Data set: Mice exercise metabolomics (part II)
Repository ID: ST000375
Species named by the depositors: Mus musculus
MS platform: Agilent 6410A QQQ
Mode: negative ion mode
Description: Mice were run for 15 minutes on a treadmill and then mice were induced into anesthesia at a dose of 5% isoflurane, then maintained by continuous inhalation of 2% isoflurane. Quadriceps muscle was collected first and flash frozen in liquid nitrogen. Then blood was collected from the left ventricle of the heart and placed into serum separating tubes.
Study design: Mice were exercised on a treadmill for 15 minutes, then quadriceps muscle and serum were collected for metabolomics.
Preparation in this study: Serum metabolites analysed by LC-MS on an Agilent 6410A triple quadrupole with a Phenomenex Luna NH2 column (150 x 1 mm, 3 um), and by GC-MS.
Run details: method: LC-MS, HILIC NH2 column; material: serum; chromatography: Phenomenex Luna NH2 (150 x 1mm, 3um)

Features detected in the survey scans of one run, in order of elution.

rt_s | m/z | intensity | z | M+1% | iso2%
1628 | 293.184 | 8.4e2 | - | - | -
1628 | 502.265 | 7.3e2 | - | - | -
1629 | 1013.674 | 1.0e3 | - | - | -
1629 | 517.279 | 9.7e2 | - | - | -
1629 | 423.097 | 9.2e2 | - | - | -
1629 | 162.844 | 7.8e2 | - | - | -
1629 | 1014.079 | 6.8e2 | - | - | -
1630 | 1168.890 | 8.6e2 | - | - | -
1630 | 416.276 | 8.6e2 | - | - | -
1630 | 273.158 | 7.7e2 | - | - | -
1630 | 485.279 | 7.3e2 | - | - | -
1630 | 335.910 | 7.1e2 | - | - | -
1630 | 250.043 | 6.7e2 | - | - | -
1631 | 195.816 | 1.8e3 | - | - | -
1631 | 339.039 | 1.7e3 | - | - | -
1631 | 193.060 | 1.3e3 | - | - | -
1631 | 460.244 | 9.8e2 | - | - | -
1631 | 390.255 | 7.5e2 | - | - | -
1632 | 274.059 | 1.1e3 | - | - | -
1632 | 177.049 | 1.1e3 | - | - | -
1632 | 129.098 | 7.3e2 | - | - | -
1633 | 119.032 | 2.2e3 | - | - | -
1633 | 255.829 | 2.1e3 | - | - | -
1633 | 155.955 | 1.3e3 | - | - | -
1633 | 327.022 | 9.5e2 | - | - | -
1633 | 259.824 | 7.2e2 | - | - | -
1633 | 313.913 | 7.2e2 | - | - | -
1635 | 209.940 | 1.9e3 | - | - | -
1635 | 214.919 | 1.4e3 | - | - | -
1635 | 195.038 | 9.6e2 | - | - | -
1635 | 230.991 | 9.5e2 | - | - | -
1635 | 470.255 | 8.4e2 | - | - | -
1635 | 407.279 | 8.1e2 | - | - | -
1635 | 494.979 | 6.8e2 | - | - | -
1636 | 227.208 | 1.5e3 | - | - | -
1636 | 208.078 | 1.4e3 | - | - | -
1636 | 280.987 | 1.2e3 | - | - | -
1636 | 192.074 | 9.2e2 | - | - | -
1636 | 345.093 | 8.2e2 | - | - | -
1636 | 250.986 | 8.1e2 | - | - | -
1636 | 186.980 | 7.1e2 | - | - | -
1636 | 276.939 | 7.1e2 | - | - | -
1637 | 325.023 | 1.7e3 | - | - | -
1637 | 268.908 | 9.0e2 | - | - | -
1637 | 444.245 | 8.2e2 | - | - | -
1638 | 196.911 | 1.4e3 | - | - | -
1638 | 162.849 | 1.0e3 | - | - | -
1638 | 334.154 | 9.2e2 | - | - | -
1639 | 115.081 | 1.4e3 | - | - | -
1639 | 501.273 | 1.1e3 | - | - | -
1639 | 221.855 | 9.5e2 | - | - | -
1639 | 248.054 | 9.4e2 | - | - | -
1639 | 199.817 | 8.3e2 | - | - | -
1640 | 364.900 | 2.1e3 | - | - | -
1640 | 330.929 | 2.0e3 | - | - | -
1640 | 214.925 | 1.5e3 | - | - | -
1640 | 115.086 | 1.2e3 | - | - | -
1640 | 339.044 | 1.1e3 | 1 | 27 | 63
1640 | 209.077 | 8.8e2 | - | - | -
1641 | 487.292 | 2.2e3 | - | - | -
1641 | 209.942 | 2.2e3 | - | - | -
1641 | 176.057 | 1.8e3 | - | - | -
1641 | 143.118 | 1.4e3 | - | - | -
1641 | 444.252 | 7.6e2 | - | - | -
1641 | 529.302 | 6.6e2 | - | - | -
1642 | 272.892 | 1.5e3 | - | - | -
1642 | 297.832 | 1.3e3 | - | - | -
1642 | 257.933 | 1.1e3 | - | - | -
1642 | 160.848 | 1.0e3 | - | - | -
1642 | 461.288 | 9.3e2 | - | - | -
1643 | 214.922 | 1.5e3 | - | - | -
1643 | 515.284 | 9.1e2 | - | - | -
1643 | 365.895 | 7.2e2 | - | - | -
1643 | 663.363 | 6.7e2 | - | - | -
1646 | 327.024 | 8.9e2 | - | - | -
1646 | 236.187 | 8.4e2 | - | - | -
1646 | 274.888 | 7.5e2 | - | - | -
1647 | 255.829 | 1.3e3 | - | - | -
1647 | 396.870 | 1.2e3 | 1 | 41 | -
1647 | 209.072 | 1.1e3 | - | - | -
1647 | 263.063 | 1.0e3 | - | - | -
1647 | 116.968 | 7.7e2 | - | - | -
1649 | 314.912 | 1.5e3 | - | - | -
1649 | 289.916 | 1.5e3 | - | - | -
1649 | 199.810 | 1.1e3 | - | - | -
1650 | 310.906 | 1.7e3 | - | - | -
1650 | 208.079 | 1.5e3 | - | - | -
1650 | 311.912 | 1.1e3 | - | - | -
1650 | 257.931 | 1.1e3 | - | - | -
1650 | 271.167 | 1.0e3 | - | - | -
1650 | 212.935 | 9.5e2 | - | - | -
1650 | 275.110 | 9.1e2 | - | - | -
1651 | 235.187 | 1.9e3 | - | - | -
1651 | 195.038 | 9.5e2 | - | - | -
1651 | 162.844 | 9.2e2 | - | - | -
1651 | 156.951 | 8.5e2 | - | - | -
1652 | 199.172 | 1.2e3 | - | - | -
1652 | 248.049 | 1.0e3 | - | - | -
1652 | 219.849 | 1.0e3 | - | - | -
1652 | 259.924 | 8.0e2 | - | - | -
1652 | 136.895 | 7.8e2 | - | - | -
1652 | 449.291 | 6.6e2 | - | - | -
1653 | 199.177 | 1.2e3 | - | - | -
1653 | 211.939 | 9.8e2 | - | - | -
1653 | 268.163 | 7.0e2 | - | - | -
1653 | 380.981 | 6.9e2 | - | - | -
1654 | 271.163 | 1.5e3 | - | - | -
1654 | 143.114 | 1.4e3 | - | - | -
1654 | 330.978 | 1.2e3 | - | - | -
1654 | 250.983 | 8.8e2 | - | - | -
1654 | 155.950 | 8.7e2 | - | - | -
1654 | 338.901 | 8.4e2 | - | - | -
1655 | 325.024 | 1.6e3 | - | - | -
1655 | 173.960 | 1.5e3 | - | - | -
1655 | 417.076 | 9.8e2 | - | - | -
1655 | 236.179 | 7.0e2 | - | - | -
1656 | 292.897 | 2.1e3 | - | - | -
1656 | 503.280 | 1.5e3 | - | - | -
1656 | 297.829 | 1.4e3 | - | - | -
1656 | 470.259 | 8.3e2 | - | - | -
1656 | 198.963 | 8.1e2 | - | - | -
1657 | 364.891 | 2.1e3 | 1 | 24 | 59
1657 | 274.059 | 1.0e3 | - | - | -
1657 | 313.911 | 8.6e2 | - | - | -
1657 | 221.845 | 7.6e2 | - | - | -
1657 | 350.861 | 7.4e2 | - | - | -
1658 | 256.239 | 1.2e3 | - | - | -
1658 | 345.093 | 7.7e2 | - | - | -
1658 | 663.358 | 6.6e2 | - | - | -
1659 | 134.902 | 1.9e3 | - | - | -
1660 | 209.938 | 2.1e3 | - | - | -
1660 | 339.037 | 1.2e3 | - | - | -
1660 | 433.293 | 8.8e2 | - | - | -
1661 | 115.084 | 1.3e3 | - | - | -
1661 | 417.077 | 8.8e2 | - | - | -
1661 | 259.822 | 7.8e2 | - | - | -
1661 | 806.992 | 7.5e2 | - | - | -
1662 | 287.916 | 2.1e3 | - | - | -
1662 | 195.813 | 1.7e3 | - | - | -
1662 | 335.910 | 9.4e2 | - | - | -
1662 | 129.096 | 8.8e2 | - | - | -
1662 | 121.035 | 7.5e2 | - | - | -
1662 | 316.067 | 7.3e2 | - | - | -
1662 | 199.806 | 7.0e2 | - | - | -
1663 | 214.918 | 1.8e3 | - | - | -
1663 | 193.059 | 1.2e3 | - | - | -
1663 | 299.823 | 1.2e3 | - | - | -
1663 | 274.884 | 8.5e2 | - | - | -
1663 | 212.934 | 8.3e2 | - | - | -
1664 | 174.961 | 1.6e3 | - | - | -
1664 | 257.824 | 1.4e3 | - | - | -
1664 | 198.958 | 8.4e2 | - | - | -
1664 | 289.919 | 8.2e2 | - | - | -
1665 | 136.896 | 9.6e2 | - | - | -
1665 | 234.009 | 7.9e2 | - | - | -
1666 | 268.908 | 8.5e2 | - | - | -
1667 | 171.145 | 1.7e3 | - | - | -
1667 | 174.063 | 9.6e2 | - | - | -
1667 | 276.935 | 8.7e2 | - | - | -
1667 | 489.281 | 7.9e2 | - | - | -
1668 | 285.103 | 2.0e3 | - | - | -
1670 | 197.810 | 1.5e3 | - | - | -
1670 | 257.928 | 1.3e3 | - | - | -
1670 | 195.037 | 7.7e2 | - | - | -
1670 | 290.911 | 7.5e2 | - | - | -
1671 | 544.966 | 6.9e2 | - | - | -
1671 | 293.180 | 6.8e2 | - | - | -
1672 | 219.850 | 1.2e3 | - | - | -
1673 | 235.185 | 1.7e3 | - | - | -
1673 | 192.074 | 7.7e2 | - | - | -
1673 | 250.982 | 7.5e2 | - | - | -
1673 | 156.949 | 7.0e2 | - | - | -
1673 | 394.981 | 6.9e2 | - | - | -
1674 | 208.076 | 1.7e3 | - | - | -
1674 | 433.299 | 8.8e2 | - | - | -
1674 | 253.020 | 7.1e2 | - | - | -
1675 | 134.899 | 2.0e3 | - | - | -
1675 | 177.048 | 1.1e3 | - | - | -
1675 | 260.925 | 8.7e2 | - | - | -
1675 | 880.023 | 7.0e2 | - | - | -
1675 | 155.954 | 6.9e2 | - | - | -
1676 | 59.018 | 1.1e3 | - | - | -
1676 | 176.902 | 7.4e2 | - | - | -
1677 | 257.829 | 1.2e3 | - | - | -
1677 | 474.843 | 7.6e2 | - | - | -
1677 | 501.269 | 7.0e2 | - | - | -
1677 | 488.281 | 6.6e2 | - | - | -
1678 | 195.816 | 1.2e3 | - | - | -
1678 | 257.933 | 1.0e3 | - | - | -
1678 | 162.846 | 7.9e2 | - | - | -
1678 | 129.096 | 7.6e2 | - | - | -
1678 | 444.978 | 7.3e2 | - | - | -
1679 | 330.983 | 1.2e3 | - | - | -
1680 | 115.085 | 1.6e3 | - | - | -
1680 | 366.895 | 1.2e3 | - | - | -
1680 | 314.911 | 1.1e3 | - | - | -
1680 | 259.926 | 1.1e3 | - | - | -
1680 | 263.063 | 7.3e2 | - | - | -
1681 | 199.810 | 8.2e2 | - | - | -
1681 | 430.979 | 7.2e2 | - | - | -
